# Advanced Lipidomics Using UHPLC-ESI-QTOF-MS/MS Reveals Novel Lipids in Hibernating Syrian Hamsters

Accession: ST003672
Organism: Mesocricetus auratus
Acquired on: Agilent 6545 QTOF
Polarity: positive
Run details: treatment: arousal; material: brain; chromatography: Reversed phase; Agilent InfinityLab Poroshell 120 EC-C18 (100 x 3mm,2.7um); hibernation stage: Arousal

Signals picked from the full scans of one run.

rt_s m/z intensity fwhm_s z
546 795.574 1.6e3 7 -
546 775.562 1.4e3 7 -
546 941.536 1.2e3 8 1
546 850.606 1.1e3 6 -
546 811.546 8.2e2 10 -
546 250.144 7.9e2 157 -
546 820.521 7.8e2 9 -
546 830.637 7.6e2 14 1
546 917.593 7.0e2 13 1
547 769.560 3.7e3 11 1
547 826.641 1.0e3 13 1
547 997.874 8.7e2 12 -
547 815.552 8.5e2 15 -
547 465.388 5.8e2 16 -
547 581.563 5.6e2 20 -
547 873.543 4.9e2 8 -
548 396.307 7.7e2 23 -
548 921.557 6.1e2 11 -
548 826.605 4.9e2 8 -
549 104.107 3.7e3 12 -
549 755.070 2.5e3 8 1
549 1465.165 1.7e3 8 1
549 861.540 5.9e2 7 -
550 944.498 1.8e3 14 1
550 806.567 1.4e3 13 1
550 178.125 9.2e2 7 -
550 854.531 7.3e2 10 1
550 1488.148 7.1e2 4 -
550 849.046 6.7e2 7 2
550 998.877 6.2e2 9 -
550 746.063 6.0e2 6 -
550 923.530 5.9e2 17 -
550 937.554 5.5e2 9 -
551 814.513 2.5e3 10 1
551 902.508 2.3e3 13 1
551 850.531 9.3e2 9 2
551 892.517 8.2e2 6 -
551 1481.139 6.3e2 5 1
552 1490.112 2.0e3 6 1
552 796.530 1.9e3 7 1
552 808.652 1.1e3 6 1
552 851.648 7.9e2 8 -
552 958.517 6.1e2 15 1
552 361.223 5.3e2 22 -
552 1142.814 5.2e2 5 -
552 618.629 5.2e2 12 -
553 1506.086 1.7e3 8 1
553 1528.067 1.7e3 8 1
553 863.553 1.3e3 21 -
553 920.557 1.2e3 16 -
553 1161.791 6.4e2 5 2
553 1544.042 6.1e2 7 -
553 780.553 5.4e2 9 -
553 1236.785 4.9e2 7 -
554 876.509 3.3e3 13 1
554 852.656 1.0e3 13 1
554 936.551 8.9e2 13 -
554 798.600 7.9e2 16 1
554 869.505 7.9e2 9 2
554 1522.058 7.5e2 8 1
554 848.555 7.1e2 10 -
554 1544.159 7.1e2 7 1
554 202.216 6.3e2 10 -
554 601.328 5.9e2 10 -
554 964.487 5.6e2 12 -
554 1064.458 5.6e2 10 -
554 272.259 5.5e2 10 -
554 908.237 5.4e2 8 -
555 1500.077 1.7e3 10 1
555 828.666 1.5e3 9 1
555 982.455 1.5e3 12 1
555 770.612 1.4e3 12 1
555 788.497 9.5e2 12 1
555 742.602 6.7e2 7 -
555 852.466 5.7e2 12 -
555 190.126 5.1e2 9 -
556 423.336 2.4e3 22 -
556 443.305 2.2e3 21 1
556 834.502 9.3e2 11 1
556 879.489 6.9e2 12 -
556 893.514 6.1e2 9 -
556 110.084 5.5e2 9 -
556 1545.044 5.2e2 6 -
557 395.305 3.0e3 24 -
557 457.320 1.7e3 22 1
557 974.509 7.2e2 14 1
557 810.482 6.4e2 9 -
558 409.321 2.8e3 21 1
558 429.289 2.0e3 25 -
558 836.497 1.5e3 10 1
558 226.133 8.6e2 28 -
558 868.743 6.6e2 19 -
558 645.497 5.7e2 42 -
558 122.054 5.4e2 8 -
558 188.968 5.2e2 10 -
559 437.352 1.2e3 11 -
559 868.584 7.9e2 6 -
559 424.339 6.5e2 9 -
559 400.345 5.9e2 18 -
559 797.632 5.4e2 15 -
560 862.556 1.5e3 19 -
560 421.361 5.7e2 80 -
560 210.195 4.9e2 11 -
561 778.613 9.6e2 12 -
561 728.551 9.6e2 11 -
561 964.576 7.6e2 15 -
561 854.680 7.3e2 7 -
561 192.138 5.2e2 12 -
562 770.061 1.6e3 11 -
562 882.521 7.2e2 59 -
562 1532.099 6.7e2 9 1
562 568.334 5.6e2 11 -
562 398.232 5.4e2 11 -
562 1554.084 5.3e2 5 -
563 710.593 3.6e3 11 1
563 766.560 2.8e3 8 1
563 872.557 2.0e3 11 1
563 914.552 6.8e2 9 -
563 251.185 5.7e2 7 -
564 938.584 1.5e3 9 1
564 941.557 9.0e2 13 1
564 1516.127 6.9e2 9 1
564 778.563 6.0e2 15 -
564 990.508 5.7e2 27 -
564 886.630 5.4e2 4 -
565 1494.145 3.1e3 11 1
565 602.490 2.5e3 10 1
565 892.571 1.2e3 18 -
565 1150.044 1.1e3 7 1
565 742.539 1.0e3 17 1
565 433.284 5.4e2 14 -
565 1002.548 5.1e2 11 -
566 1510.154 3.5e3 8 1
566 946.571 1.9e3 17 -
566 1616.156 1.3e3 9 1
566 626.340 1.2e3 13 -
566 972.520 7.2e2 18 -
566 922.529 6.4e2 17 -
566 913.552 5.9e2 15 2
566 1277.330 5.7e2 9 1
567 1346.093 2.6e3 9 1
567 566.319 2.1e3 15 1
567 962.566 1.6e3 16 1
567 886.547 9.3e2 18 1
567 949.545 7.1e2 17 -
567 518.322 6.6e2 11 -
567 1199.359 6.5e2 6 2
567 938.519 5.5e2 18 -
567 885.042 5.5e2 13 2
567 972.565 5.4e2 14 -
567 1012.507 5.3e2 20 -
567 948.573 5.2e2 11 -
568 877.663 2.7e3 12 -
568 838.618 2.0e3 17 1
568 880.551 1.5e3 14 -
568 692.522 1.3e3 12 1
568 1256.332 1.2e3 9 2
568 904.555 8.8e2 16 -
568 1310.826 6.1e2 10 -
568 853.538 6.1e2 9 2
569 876.541 3.9e3 14 2
569 1542.646 1.5e3 8 1
569 906.536 1.2e3 17 1
569 917.543 8.8e2 17 -
569 1235.334 8.7e2 9 2
569 1350.806 7.8e2 10 -
569 824.070 6.5e2 9 -
569 1598.194 6.0e2 7 -
569 931.042 5.9e2 13 2
569 1191.834 5.3e2 5 -
569 926.045 5.2e2 8 -
569 968.544 5.1e2 7 -
570 868.548 4.0e3 18 1
570 771.576 3.0e3 12 2
570 947.573 1.1e3 17 -
570 1216.354 9.2e2 7 2
570 883.520 8.2e2 19 -
570 759.626 8.1e2 19 -
570 1257.834 8.0e2 9 -
570 1203.858 6.8e2 6 2
570 1558.115 6.7e2 6 -
570 1351.310 6.3e2 9 -
570 1277.826 6.2e2 5 -
570 1298.336 5.8e2 8 2
570 1028.573 4.9e2 15 -
571 822.561 4.1e3 15 1
571 928.525 3.4e3 17 1
571 889.566 1.9e3 18 -
571 803.562 1.9e3 14 2
571 878.665 1.5e3 11 1
571 1257.336 1.3e3 9 1
571 184.073 8.8e2 19 -
571 1550.129 8.2e2 10 1
571 903.523 8.2e2 23 -
571 898.038 6.9e2 10 -
571 1621.193 5.8e2 5 -
571 1161.394 5.7e2 6 -
571 1161.725 5.6e2 7 -
571 950.543 5.5e2 13 -
571 1044.567 5.4e2 14 -
